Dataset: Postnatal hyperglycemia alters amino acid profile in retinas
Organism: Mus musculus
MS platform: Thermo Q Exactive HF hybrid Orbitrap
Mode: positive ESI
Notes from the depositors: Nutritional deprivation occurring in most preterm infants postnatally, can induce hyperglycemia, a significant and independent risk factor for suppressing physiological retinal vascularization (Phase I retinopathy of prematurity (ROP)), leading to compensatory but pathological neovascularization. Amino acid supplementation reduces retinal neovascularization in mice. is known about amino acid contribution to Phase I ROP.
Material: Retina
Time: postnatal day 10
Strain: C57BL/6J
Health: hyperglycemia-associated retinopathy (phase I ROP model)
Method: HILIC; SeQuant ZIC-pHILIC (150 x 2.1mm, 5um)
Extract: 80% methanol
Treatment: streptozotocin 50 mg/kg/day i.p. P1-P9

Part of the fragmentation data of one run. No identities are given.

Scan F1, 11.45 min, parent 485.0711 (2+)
485.0697:0.033
376.0504:0.047
360.0565:0.325
251.0355:0.044
235.0418:0.744
211.4747:0.153
211.4486:0.090
126.0222:0.092
110.0275:1.000
92.0171:0.154

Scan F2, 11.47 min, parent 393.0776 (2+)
353.4349:0.288
279.2504:0.301
251.0356:0.679
226.1888:0.284
216.3862:1.000
146.2006:0.272
126.0219:0.905
70.9557:0.208
52.7884:0.222

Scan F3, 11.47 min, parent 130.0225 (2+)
102.0556:0.025
85.0290:0.054
84.0450:1.000
56.0503:0.069

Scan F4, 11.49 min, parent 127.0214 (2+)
123.2837:0.042
109.0162:1.000
100.5278:0.045
85.0515:0.041
67.4374:0.033
66.2301:0.033

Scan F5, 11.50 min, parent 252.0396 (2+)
226.1946:0.026
214.3909:0.196
127.0265:0.614
126.0222:1.000
108.0117:0.045
104.1077:0.134
52.1650:0.021

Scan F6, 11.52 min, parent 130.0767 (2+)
102.0555:0.021
85.0291:0.049
84.0451:1.000
56.0503:0.071

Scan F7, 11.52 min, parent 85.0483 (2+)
100.5315:0.036
85.0483:1.000
80.8488:0.036
73.1949:0.033
72.6255:0.030
61.6836:0.035
59.6064:0.032
57.0536:0.374
56.0503:0.152
54.7684:0.039

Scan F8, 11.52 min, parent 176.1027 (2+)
176.1029:1.000
159.0766:0.030
158.0637:0.010
134.0812:0.067
134.0448:0.056
130.0977:0.329
117.0546:0.042
116.0341:0.012
88.0759:0.012
88.0398:0.048
74.0243:0.022
71.0499:0.271
70.0659:0.089
60.0563:0.078

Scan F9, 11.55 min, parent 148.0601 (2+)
148.0606:0.054
131.0537:0.208
130.0500:0.219
102.0554:0.228
85.0483:0.269
84.0450:1.000
56.0503:0.106

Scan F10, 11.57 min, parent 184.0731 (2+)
184.0733:1.000
125.0000:0.196
104.1073:0.015
98.9847:0.141
86.0971:0.375
71.0737:0.087
60.0815:0.095
58.0660:0.008
56.0503:0.012

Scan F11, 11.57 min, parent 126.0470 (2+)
108.9960:0.041
108.0119:1.000

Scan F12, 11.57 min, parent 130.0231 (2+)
102.0555:0.024
85.0291:0.049
84.0450:1.000
56.0503:0.060

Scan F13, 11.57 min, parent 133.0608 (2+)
149.8108:0.028
133.0609:0.123
117.1579:0.030
116.0345:0.114
91.3103:0.028
91.0589:0.612
90.0557:0.336
88.0399:0.143
87.0561:0.507
78.2675:0.041
74.0609:0.027
74.0244:1.000
72.0565:0.052
70.0296:0.057

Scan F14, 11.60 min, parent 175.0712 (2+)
175.0715:1.000
157.0609:0.587
139.0503:0.053
130.0501:0.302
129.0661:0.334
114.0552:0.032
112.0394:0.023
111.0558:0.213
102.0554:0.054
85.0291:0.030
84.0451:0.589
83.0611:0.262
68.0503:0.115
56.0503:0.256

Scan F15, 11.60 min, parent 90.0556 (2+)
96.8995:0.130
96.6707:0.125
90.0558:0.924
72.0815:1.000
72.0451:0.838
56.5458:0.112

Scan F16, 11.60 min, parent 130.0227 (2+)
102.0554:0.021
85.0291:0.048
84.0450:1.000
56.0503:0.065

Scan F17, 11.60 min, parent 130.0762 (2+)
102.0555:0.020
85.0290:0.043
84.0450:1.000
56.0502:0.068

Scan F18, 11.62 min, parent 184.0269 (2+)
125.0000:0.539
104.1074:0.039
98.9847:0.459
86.0971:1.000
71.0737:0.269
60.0815:0.239
58.0658:0.023
56.0503:0.041

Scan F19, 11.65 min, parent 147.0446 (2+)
130.0502:0.593
102.0554:0.023
101.0714:0.041
84.0451:1.000
56.0503:0.081

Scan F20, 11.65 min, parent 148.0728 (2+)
130.0502:0.244
102.0555:0.254
85.0484:0.025
84.0451:1.000
56.0503:0.086

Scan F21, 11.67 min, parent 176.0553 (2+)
159.0766:0.069
158.0451:0.129
134.0813:0.221
134.0450:0.931
130.0977:1.000
130.0501:0.160
117.0550:0.124
116.0347:0.262
88.0400:0.744
74.0244:0.403
71.0499:0.842
70.0659:0.279
70.0295:0.143
60.0564:0.266

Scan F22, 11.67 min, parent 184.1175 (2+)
125.0001:0.561
104.1078:0.034
98.9847:0.431
86.0971:1.000
71.0737:0.246
60.0816:0.233
56.0503:0.040

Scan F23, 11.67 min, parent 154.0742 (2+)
154.0741:0.102
136.0637:0.300
107.0659:0.318
89.0555:1.000
60.0574:0.116

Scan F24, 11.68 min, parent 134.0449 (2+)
134.0452:0.043
116.0348:0.074
92.0598:0.044
88.0400:0.599
74.0244:1.000
73.6997:0.026
72.5683:0.028
70.0295:0.044
64.7421:0.029
60.5988:0.025
58.0131:0.026
53.8173:0.025

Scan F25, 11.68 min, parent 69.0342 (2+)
73.3452:0.014
70.8658:0.012
69.0342:1.000
53.0031:0.027

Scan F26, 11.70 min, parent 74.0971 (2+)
89.5549:0.013
78.2671:0.013
74.0971:1.000
57.0457:0.017
56.0502:0.018
54.0292:0.010

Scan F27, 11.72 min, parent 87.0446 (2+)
87.0447:1.000
70.0376:0.130
69.0537:0.007
69.0343:0.016

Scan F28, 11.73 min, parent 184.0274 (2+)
125.0000:0.516
104.1074:0.037
98.9846:0.387
86.0970:1.000
71.0737:0.230
60.0815:0.246
58.0657:0.022
56.0503:0.029

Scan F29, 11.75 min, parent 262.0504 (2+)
262.0508:1.000
244.0404:0.114
212.5141:0.013
212.4884:0.034
202.9772:0.395
184.9667:0.098
176.9616:0.359
96.9958:0.017
86.0971:0.286
78.9854:0.013
71.0737:0.106
60.0816:0.079
56.0502:0.016

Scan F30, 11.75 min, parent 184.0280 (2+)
125.0000:0.541
104.1074:0.040
98.9847:0.434
86.0970:1.000
71.0737:0.251
60.0816:0.247
58.0658:0.027
56.0503:0.039

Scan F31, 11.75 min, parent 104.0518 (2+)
87.0447:1.000
86.0607:0.235
69.0342:0.335
68.0502:0.031

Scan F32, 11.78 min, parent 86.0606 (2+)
86.0607:0.423
69.0342:1.000
68.0502:0.052

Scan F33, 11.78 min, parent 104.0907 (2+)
87.0447:1.000
86.0607:0.241
69.0342:0.367
68.0502:0.028

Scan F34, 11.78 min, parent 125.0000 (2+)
141.5141:0.027
134.2127:0.031
127.7743:0.027
125.0000:1.000
98.9847:0.893
78.0682:0.028
54.0398:0.029

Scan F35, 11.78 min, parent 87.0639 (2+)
70.0376:1.000
69.0342:0.158

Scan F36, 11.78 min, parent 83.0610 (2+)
100.5285:0.413
83.0611:1.000
63.1409:0.385

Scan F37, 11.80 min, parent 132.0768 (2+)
132.0769:0.603
114.0670:0.030
90.0556:1.000
87.0557:0.033

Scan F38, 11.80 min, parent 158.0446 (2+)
130.0497:0.059
116.0344:0.056
115.4075:0.027
99.0082:0.136
98.0242:0.034
88.0400:1.000
74.0241:0.052
71.0135:0.034
70.0295:0.199
60.0452:0.128

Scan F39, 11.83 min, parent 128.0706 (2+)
115.4023:1.000
114.2035:0.741
100.7459:0.869
100.5295:0.910
80.2646:0.747
68.2809:0.797

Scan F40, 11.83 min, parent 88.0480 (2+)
88.0480:1.000
71.0380:0.107
70.0660:0.044
70.0295:0.060

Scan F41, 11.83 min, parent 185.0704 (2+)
126.0035:0.235
125.0001:0.360
105.1109:0.041
98.9847:0.477
87.1003:1.000
86.0970:0.039
72.0770:0.233
71.0737:0.070
61.0849:0.134
60.0815:0.111
57.0536:0.028

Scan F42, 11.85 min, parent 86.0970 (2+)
69.0342:1.000
68.0502:0.057

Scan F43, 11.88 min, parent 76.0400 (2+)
76.0400:1.000
69.8119:0.048
58.1639:0.040

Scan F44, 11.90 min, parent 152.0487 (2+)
152.0489:0.629
135.0223:0.170
119.0693:0.078
87.0797:1.000
86.0719:0.507
73.0403:0.154
59.0486:0.574

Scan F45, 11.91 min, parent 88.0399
88.0399:1.000
71.0384:0.164
70.0660:0.086
70.0295:0.321

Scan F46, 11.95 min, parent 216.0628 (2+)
216.0633:0.160
211.8954:0.915
198.0527:0.273
173.0211:0.142
157.0764:0.056
98.9845:0.146
97.1664:0.051
86.2748:0.062
62.0608:1.000

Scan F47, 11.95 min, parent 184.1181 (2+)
125.0000:0.561
104.1076:0.039
98.9847:0.463
86.0970:1.000
71.0737:0.260
60.0815:0.238
58.0661:0.023
56.0504:0.046

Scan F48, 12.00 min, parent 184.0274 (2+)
125.0000:0.513
104.1076:0.035
98.9846:0.383
86.0970:1.000
71.0736:0.246
60.0815:0.226
58.0659:0.020
56.0502:0.037

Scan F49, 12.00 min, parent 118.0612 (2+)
118.0613:0.835
101.0350:0.627
100.0505:0.026
76.0400:1.000
73.0403:0.344
72.0563:0.903
55.0299:0.160

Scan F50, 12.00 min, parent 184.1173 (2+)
125.0000:0.511
104.1072:0.040
98.9847:0.362
86.0970:1.000
71.0737:0.215
60.0815:0.218
58.0661:0.027
56.0504:0.034

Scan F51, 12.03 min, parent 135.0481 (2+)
135.0478:0.135
117.0378:0.128
101.5829:0.099
89.0432:0.901
88.0396:0.301
75.0276:0.738
75.0214:0.125
74.0243:1.000
73.0317:0.110
57.0052:0.108
50.8718:0.134

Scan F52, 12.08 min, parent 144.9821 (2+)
156.3099:0.032
150.2377:0.036
144.9822:0.100
121.9664:1.000
78.2685:0.033
62.9299:0.557

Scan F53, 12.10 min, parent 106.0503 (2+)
106.0504:0.033
88.0400:0.113
70.0295:0.032
60.0452:1.000

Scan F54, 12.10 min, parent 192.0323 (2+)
192.0326:0.160
175.0061:0.034
146.0271:1.000
105.0009:0.071
100.0221:0.236
88.0400:0.204
86.9904:0.070
58.9958:0.281

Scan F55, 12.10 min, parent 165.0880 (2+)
165.0884:0.329
118.0795:1.000
102.0716:0.066
100.0562:0.117
89.0685:0.210
88.0605:0.049
87.0529:0.024
60.0572:0.041

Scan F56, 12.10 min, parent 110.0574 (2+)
123.0207:0.020
93.0454:0.250
92.0470:0.128
92.0162:0.020
83.0611:0.290
82.0531:0.028
81.0455:0.023
78.2678:0.022
63.0489:1.000
56.0504:0.077

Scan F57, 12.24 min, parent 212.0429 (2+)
215.5016:0.123
212.0452:1.000
195.0164:0.201
194.0324:0.140
168.0689:0.102
123.9794:0.223
123.0113:0.279
122.9958:0.154
114.0666:0.848
90.0920:0.391
90.0556:0.989
88.0763:0.146
72.0815:0.524
58.0659:0.616

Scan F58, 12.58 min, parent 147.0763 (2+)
147.0764:0.043
130.0500:0.685
123.9648:0.265
101.8891:0.042
101.0714:0.073
94.4806:0.041
84.0451:1.000
64.9281:0.146
59.8183:0.043
56.0504:0.079
52.1669:0.037

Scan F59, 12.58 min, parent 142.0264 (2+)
157.0790:1.000
105.7996:0.778
54.6910:0.752
51.2958:0.756

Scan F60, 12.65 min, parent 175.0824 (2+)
175.0826:0.584
158.0561:0.316
157.0729:0.065
133.0609:0.060
130.0615:0.054
116.0345:0.134
115.0506:0.068
112.0509:0.089
99.0083:0.086
98.0239:0.050
87.0559:0.368
74.0242:0.066
70.0295:0.104
60.0564:1.000
